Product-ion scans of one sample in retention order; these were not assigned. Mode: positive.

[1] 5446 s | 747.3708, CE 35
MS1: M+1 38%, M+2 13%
strong (>30%): 469.3875 498.1954 507.3136 519.5041 593.3845 679.5095 729.5010 730.4788
medium (5-30%): 381.1534 470.2321 487.2906 491.4281 508.4158 520.4044 522.2675 525.6942 535.3345 548.7598 557.2996 575.6275 585.4385 594.1966 597.3544 599.2512 604.1895 633.4807 646.7330 668.5295 671.7901 680.4973 687.5107 688.2631 689.8804 694.4332 704.4647 711.6274

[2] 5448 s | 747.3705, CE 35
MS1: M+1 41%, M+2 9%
strong (>30%): 469.5037 497.2237 507.3588 519.4174 520.6638 593.6418 646.3945 679.4855 680.4463 701.7189 729.5625
medium (5-30%): 279.2645 332.3536 461.5354 504.4647 505.4910 508.3781 517.2692 529.5179 536.4648 539.7664 544.3410 546.0850 570.8892 575.2399 595.6024 603.3776 617.5215 618.2846 640.7426 685.5306 691.6179 694.2391 703.4903 730.3717 731.2316

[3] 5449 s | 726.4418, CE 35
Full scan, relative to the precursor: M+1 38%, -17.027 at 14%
strong (>30%): 708.6045 709.5473
medium (5-30%): 279.2477 307.1960 317.2219 349.0252 358.2090 381.9702 385.2702 414.2314 425.6523 439.6655 444.9519 459.0299 475.3149 503.3683 527.3795 530.0078 537.3630 540.1174 541.4068 543.3747 581.3935 583.0583 591.2001 597.0462 604.5018 611.5267 628.9705 649.5663 653.4481 667.3705 669.3636 683.3788 692.4142 710.5643

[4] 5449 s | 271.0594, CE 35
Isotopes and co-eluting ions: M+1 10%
strong (>30%): 203.1015
medium (5-30%): 152.9630 225.1179 229.1784 253.1780
weak (<5%): 118.9408 121.1294 145.1467 197.1365 212.9952 215.0536 243.2023 256.2803

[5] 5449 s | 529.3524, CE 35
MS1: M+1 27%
strong (>30%): 511.3710
medium (5-30%): 223.2423 297.2732 301.2551 419.4191 437.3763 455.3909 485.5726
weak (<5%): 159.0270 171.0550 181.1228 185.2365 186.9246 191.1259 207.2380 215.1781 227.1652 267.2435 279.2063 283.2804 289.3249 307.2704 309.1702 327.2823 341.1454 395.0492 401.4949 409.4054 421.2679 445.3766 473.5516 475.3715 483.4603 493.5533 501.5699 512.4639

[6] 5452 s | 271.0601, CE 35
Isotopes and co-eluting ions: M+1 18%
strong (>30%): 203.0262
medium (5-30%): 153.0296 225.0282 229.0860 243.1467 253.2757
weak (<5%): 120.9258 145.0681 163.0550 175.1484 187.1131 211.1764 213.0789 227.1401 230.1636

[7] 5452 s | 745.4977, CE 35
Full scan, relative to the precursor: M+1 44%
strong (>30%): 551.2703 583.0314 596.1104 699.2425 726.6240 727.4030
medium (5-30%): 277.8097 341.0885 363.1974 377.1179 399.2446 407.3735 417.1335 429.6578 449.4492 453.4773 457.1972 469.1908 491.1187 557.5286 573.2869 580.6306 581.5457 583.7518 595.0458 597.1509 619.5267 631.6075 633.7110 645.3078 653.2794 685.5519 687.4354 704.1810 709.2731 713.3486

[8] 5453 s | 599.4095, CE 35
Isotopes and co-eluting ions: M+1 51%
strong (>30%): 507.4703 581.4857
medium (5-30%): 203.1246 209.0665 221.1536 238.9991 247.2428 299.1649 313.3613 333.3036 341.3862 369.2313 371.3762 373.4025 423.3378 427.4001 441.3618 489.5444 493.3132 543.0269 557.6381 563.5203 580.4099 582.5192
weak (<5%): 197.2119 223.2752 235.2764 263.1610 275.1970 301.2932 377.3544 391.4504 451.4391 501.5699 545.4483 562.8758

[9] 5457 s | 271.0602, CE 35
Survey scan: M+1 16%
strong (>30%): 202.9806
medium (5-30%): 153.0096 229.1796 243.1545 252.2603 253.1741
weak (<5%): 118.8868 145.0086 146.9457 164.9422 201.2430 211.1290 213.0390 225.1060 227.1591 229.9400 256.1757

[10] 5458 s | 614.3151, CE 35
strong (>30%): 539.4602 595.5131 596.5397
medium (5-30%): 191.0902 237.1954 253.2106 278.0195 283.1589 302.0366 319.3129 353.3328 368.0770 400.9592 433.3890 444.2888 452.5144 453.4075 458.9927 460.8521 476.3926 477.9154 515.5357 523.5201 525.3486 546.7887 552.9492 555.1280 560.6056 567.7227 568.4839 570.3636 577.4417 578.4833 579.5949 585.3521 597.4566

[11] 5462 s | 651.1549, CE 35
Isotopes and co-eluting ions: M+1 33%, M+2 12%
strong (>30%): 271.0634 519.2186
medium (5-30%): 433.1863 565.2247
weak (<5%): 475.2394 493.3727 632.3475 633.4680

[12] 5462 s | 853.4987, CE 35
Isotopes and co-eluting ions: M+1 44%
strong (>30%): 395.1867 816.6691 834.9447 835.7256
medium (5-30%): 316.3549 339.1931 454.5069 471.9722 523.4624 530.0687 535.4208 543.3453 545.5270 549.9098 561.4611 599.7526 613.8446 625.3098 626.3463 635.5829 657.8497 677.1699 696.0725 697.6238 700.5598 701.5374 718.4568 744.3502 745.8965 750.4108 767.4453 783.4629 792.8554 795.6237 807.0164 817.5962

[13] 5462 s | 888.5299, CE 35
strong (>30%): 631.3783 632.4570 659.5243 870.6138
medium (5-30%): 355.4414 402.2935 447.2717 463.4192 467.3738 469.5019 515.7958 529.7349 545.4076 549.6338 554.2968 557.5217 591.5533 599.3417 641.8066 660.3940 673.4513 715.4310 725.7205 727.0510 753.7419 755.8919 773.5851 775.8690 784.1373 787.2503 817.6241 830.2390 843.7354 844.7424 852.5469 867.3802

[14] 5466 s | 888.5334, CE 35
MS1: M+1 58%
strong (>30%): 631.4110 659.6386 869.5405
medium (5-30%): 379.4581 397.1018 509.6842 514.7350 529.4507 632.5674 633.4404 637.3660 673.4321 725.6365 726.3534 754.1978 769.8675 800.4301 822.1357 841.5735 870.5980
weak (<5%): 363.0778 405.1785 530.5672 555.0247 607.2929 652.8677 660.7208 668.5455 707.0828 743.5999 814.6426 830.3781 835.4360 849.9729 852.9396 877.5693

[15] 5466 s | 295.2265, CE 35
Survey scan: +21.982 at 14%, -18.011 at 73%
strong (>30%): 277.1642

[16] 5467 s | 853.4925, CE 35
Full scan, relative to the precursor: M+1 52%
strong (>30%): 412.8400 413.7884 435.2441 487.7432 621.6318 635.5399 672.4615 674.0316 679.3983 685.3658 711.4442 713.8513 718.4789 769.5679 781.6438 794.6124 807.6426 817.6096 834.7657 835.3690 835.9985
medium (5-30%): 300.3596 467.4448 517.5461 533.7205 551.4460 557.3046 571.1960 575.0487 647.5427 694.6002 705.9471 712.6036 765.7244 772.5898 809.5045

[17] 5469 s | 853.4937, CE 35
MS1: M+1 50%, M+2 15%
strong (>30%): 369.1866 379.1714 465.3532 470.2408 498.6834 507.3260 515.4800 518.0150 525.1827 528.3751 537.4721 552.6349 566.6068 575.5137 588.2794 601.2632 644.8964 649.1934 665.3151 681.5534 691.4240 697.3480 718.6926 743.7222 752.4730 767.9183 793.8564 794.8420 805.1793 807.6821 824.0385 834.6544 835.5191
medium (5-30%): 543.6279 653.5844 702.8847

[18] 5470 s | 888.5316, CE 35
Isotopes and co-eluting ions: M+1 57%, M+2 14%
strong (>30%): 631.3753 632.4338
medium (5-30%): 469.1522 517.7580 529.3983 569.2877 655.6121 659.7110 660.6050 673.2189 689.5895 691.7204 706.1981 717.9023 723.6503 725.6514 726.6431 741.6177 751.0135 770.2579 775.7449 789.4062 830.4272 843.3821 844.4346 852.8979 864.8561 869.4382 870.5018
weak (<5%): 395.2372 435.4875 595.4315 615.8227 724.8698 731.4157 851.5566

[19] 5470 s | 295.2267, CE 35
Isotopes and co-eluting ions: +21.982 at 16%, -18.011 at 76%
strong (>30%): 277.1671

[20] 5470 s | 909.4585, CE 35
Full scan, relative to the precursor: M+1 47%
strong (>30%): 631.2875 697.4417 890.4870 891.6987
medium (5-30%): 295.1550 437.1714 496.3183 528.0128 575.4656 595.5867 606.3361 612.8312 629.2996 643.7444 646.6761 669.6790 672.8985 678.5772 720.4465 732.8373 741.4246 744.3843 747.5193 774.5624 775.4711 776.1752 834.9550 846.4698 865.0356 873.1698 876.2421
weak (<5%): 538.4821 632.3882 647.5212 717.3713 863.7236

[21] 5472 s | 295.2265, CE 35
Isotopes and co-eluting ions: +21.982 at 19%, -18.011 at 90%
strong (>30%): 277.1724

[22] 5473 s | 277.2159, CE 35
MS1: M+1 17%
strong (>30%): 135.1050 149.0760 163.0812 165.0402 179.1872 207.1355 231.2765 235.1738 241.2692 259.2000
medium (5-30%): 93.0358 95.0813 107.0121 109.0558 119.0072 121.0640 123.1133 130.9718 132.9579 145.1010 147.1137 151.0047 159.0470 161.1230 171.1844 173.1268 175.0154 177.1256 181.0319 185.0973 189.1495 193.0537 195.0321 199.1643 217.1488 221.1769

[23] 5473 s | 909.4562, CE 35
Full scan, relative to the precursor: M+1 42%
strong (>30%): 697.5175 890.7590
medium (5-30%): 477.2397 631.4141 646.7175 661.5860 683.4107 695.6597 746.9711 747.6867 764.5828 774.8761 795.7678 809.7216 816.6802 831.7424 847.1259 872.4510 891.7422
weak (<5%): 285.1675 287.0449 343.1983 441.2867 537.2958 566.5608 588.4141 619.3556 625.6140 647.7806 681.3013 744.5594 850.8646 853.6588 865.4675 875.5871 877.3101

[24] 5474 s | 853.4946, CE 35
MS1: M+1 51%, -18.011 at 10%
strong (>30%): 448.3276 575.4285 683.5701 758.2278 795.3218 804.9706 835.6265 836.6532
medium (5-30%): 293.1789 331.2275 413.2056 437.3311 444.2296 483.4627 545.4572 553.0071 559.5194 571.6368 595.0056 597.3397 622.5918 629.7242 638.5549 657.5526 679.7783 721.7836 723.6641 740.9280 745.4966 751.6422 759.5560 796.9713 816.6906 818.3771 825.0561 837.5297

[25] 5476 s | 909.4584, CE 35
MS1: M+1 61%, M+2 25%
strong (>30%): 631.4180 697.3839
medium (5-30%): 535.8020 577.4174 593.4679 694.2561 700.6392 730.5504 747.5947 756.4505 783.7125 862.8071 863.7281 890.6732 891.5981
weak (<5%): 401.4147 415.3895 456.8684 565.3950 580.9542 629.5520 649.6351 691.5785 693.4318 738.6071 764.7651 774.6841 808.6251 831.9858 835.6103 837.5034 846.7593 861.8378 866.4035 872.5222 873.6263

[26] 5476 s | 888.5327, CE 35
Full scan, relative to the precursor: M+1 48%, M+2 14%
strong (>30%): 529.4694 673.5296
medium (5-30%): 335.0845 359.4457 443.4314 511.4581 530.4321 573.6744 576.4041 578.5734 589.1254 615.0118 631.3724 632.5840 637.4254 655.5720 659.5223 660.5419 661.6977 663.8060 674.3709 691.1807 691.9324 726.2648 730.5797 736.4332 789.7684 815.6863 828.6832 835.7025 845.7733 853.0458 862.5717 870.3653 871.4984
weak (<5%): 670.8426

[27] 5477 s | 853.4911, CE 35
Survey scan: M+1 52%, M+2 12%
strong (>30%): 441.1997 575.3605 665.3582 695.6834 835.5566 836.4596
medium (5-30%): 302.2460 359.0249 383.3502 419.1345 442.0001 447.0538 495.4335 514.5230 532.1594 542.8589 567.7066 572.6694 601.4813 605.0805 672.4913 681.7051 682.4548 683.5998 689.9247 691.4974 693.3851 705.2604 726.3568 764.1271 793.3438 808.3662 809.6585 817.6188 825.9786 837.4642

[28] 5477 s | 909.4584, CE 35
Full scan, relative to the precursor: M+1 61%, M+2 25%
strong (>30%): 697.3548
medium (5-30%): 631.4335 632.4814 671.5191 698.5333 747.6113 855.5529 866.7761 891.5533
weak (<5%): 262.2229 363.3176 384.7104 475.3373 477.4420 491.2548 507.8948 571.4963 599.4738 610.9763 647.6365 648.7615 657.0082 682.6251 715.0016 715.6406 727.7496 746.7299 748.5587 760.8945 780.4118 790.4244 838.6095 864.3037 865.6719 887.2128 892.5229

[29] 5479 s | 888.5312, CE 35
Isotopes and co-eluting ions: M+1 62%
strong (>30%): 529.4351 673.4459
medium (5-30%): 426.3291 517.5251 530.5858 549.7454 587.3678 632.4241 633.4187 637.7049 659.7142 660.5285 674.4549 691.3787 726.6641 731.7775 835.3458 852.1866 853.2042 870.6855 871.5618
weak (<5%): 334.9404 445.7932 577.4074 593.6719 609.3601 631.2944 634.5742 655.6532 695.1406 725.5770 739.1849 747.1275 829.8240 842.5660 845.5363

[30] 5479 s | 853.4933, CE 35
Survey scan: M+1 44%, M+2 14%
strong (>30%): 575.3606 835.7244 836.6319
medium (5-30%): 279.2011 309.3636 419.1974 479.3390 504.8271 507.4445 530.5464 561.5467 569.2136 571.3209 595.5502 656.4129 662.6424 670.6458 672.4635 678.3356 682.5304 693.8287 706.9315 711.8654 713.6280 719.6216 742.5953 757.5477 780.6385 783.1630 794.6115 796.9219 808.1915 816.6429 822.7384 824.0987 837.4229

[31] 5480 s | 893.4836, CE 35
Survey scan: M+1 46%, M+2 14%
strong (>30%): 615.3760 681.4990
medium (5-30%): 731.5953
weak (<5%): 453.3260 519.4244 682.5356

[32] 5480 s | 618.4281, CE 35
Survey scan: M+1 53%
strong (>30%): 414.2118 581.9085 582.5516 599.5550 600.4407
medium (5-30%): 181.0769 199.1156 209.1641 211.2290 221.1533 225.2133 233.0338 235.1688 237.1788 249.2247 255.2370 265.2996 270.3103 271.1779 273.2726 283.2747 287.2842 291.3606 299.3229 309.3630 319.1555 345.3481 364.4335 367.3242 383.2148 399.3924 427.3494 490.5373 525.4871 526.4637 601.1677

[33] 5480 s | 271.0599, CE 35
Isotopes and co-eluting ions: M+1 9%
strong (>30%): 152.9900 203.1111
medium (5-30%): 201.1550 214.9933 225.0347 229.0732 243.1207 253.1408 271.0630
weak (<5%): 119.0497 121.0700 145.0411 161.1531 163.0648 165.1428 187.1470 195.0379 197.0562 199.0124 211.2235 227.1681 256.2222

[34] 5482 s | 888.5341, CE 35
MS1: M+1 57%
strong (>30%): 529.4585 673.4419
medium (5-30%): 443.4926 455.3418 511.5075 518.5603 547.3942 691.0319 691.7906 746.2892 755.4955 835.2572 852.7137 870.8395 871.6154
weak (<5%): 350.8328 467.4117 526.7200 530.5441 537.6317 554.5135 571.2295 581.8635 632.1745 655.4744 674.5981 698.9386 700.4155 726.6492 729.6383 735.7725 747.8577 759.3860 762.6476 789.5571 797.5823

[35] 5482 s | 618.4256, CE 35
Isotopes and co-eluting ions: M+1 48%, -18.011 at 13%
strong (>30%): 233.0274 490.3621 582.3762 599.6407 600.5014
medium (5-30%): 197.2332 221.1906 225.2061 237.0889 247.1677 255.2499 261.2315 273.2528 281.2423 282.1494 285.3152 286.3553 297.2408 299.3365 300.3189 311.1806 337.3023 360.4248 365.2585 374.2586 383.2242 399.3671 401.3764 414.4467 427.1885 502.5735 520.8711 525.5073 526.5842 559.3338 567.6161

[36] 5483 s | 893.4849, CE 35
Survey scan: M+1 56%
strong (>30%): 615.3649 681.4800
medium (5-30%): 519.4806 731.5665
weak (<5%): 453.4005

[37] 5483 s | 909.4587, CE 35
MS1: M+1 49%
strong (>30%): 631.3450 697.3820
medium (5-30%): 441.2441 528.8562 591.9344 632.3096 698.5086 747.5888 748.5349 775.1256 874.1813
weak (<5%): 395.4208 475.3206 569.7117 585.9769 597.5559 637.5030 681.4398 691.6534 731.9305 735.5858 751.6816 758.8286 760.4457 768.4564 769.8250 776.8577 804.5862 838.7700 855.6464 875.7993 882.9964 891.6777

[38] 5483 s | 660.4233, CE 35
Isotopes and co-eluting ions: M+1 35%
strong (>30%): 519.5089
medium (5-30%): 241.1852 641.7020

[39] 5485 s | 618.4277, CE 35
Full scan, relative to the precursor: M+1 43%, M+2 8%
strong (>30%): 221.2131 233.1038 582.5849 599.5412 600.4807
medium (5-30%): 197.0148 211.1250 223.1968 225.1357 237.1711 245.0875 253.2993 255.2401 271.2755 273.2332 277.2703 283.1852 285.2139 286.1851 287.2181 360.4215 364.2529 365.3833 381.4257 383.2573 399.3799 401.4524 414.2718 427.3574 490.4769 502.3679 508.2021 525.4481 526.5767 567.4975 581.9026

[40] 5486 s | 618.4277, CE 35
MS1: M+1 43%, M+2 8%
strong (>30%): 383.2734 414.4434 582.4263 583.4738 600.4941 601.4571
medium (5-30%): 209.1666 221.1051 225.1603 233.1379 235.2094 237.2407 249.2176 255.2117 261.2197 269.3119 270.2155 273.2051 275.3412 285.2249 299.2097 311.2319 348.3771 353.3359 360.3008 361.3707 365.4488 366.2697 399.2880 476.4528 490.3643 491.4627 526.3580 549.5139 564.5432 567.5303

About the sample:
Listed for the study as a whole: Petroselinum crispum, blank sample
MS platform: LTQ-FT (Thermo Fisher Scientific)
Run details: organism: Petroselinum crispum; cultivar: Paramount; treatment: cultivation shelf grown, 34S labeled; tissue: shoot
Project: LC-MS analysis of parsley
Accession: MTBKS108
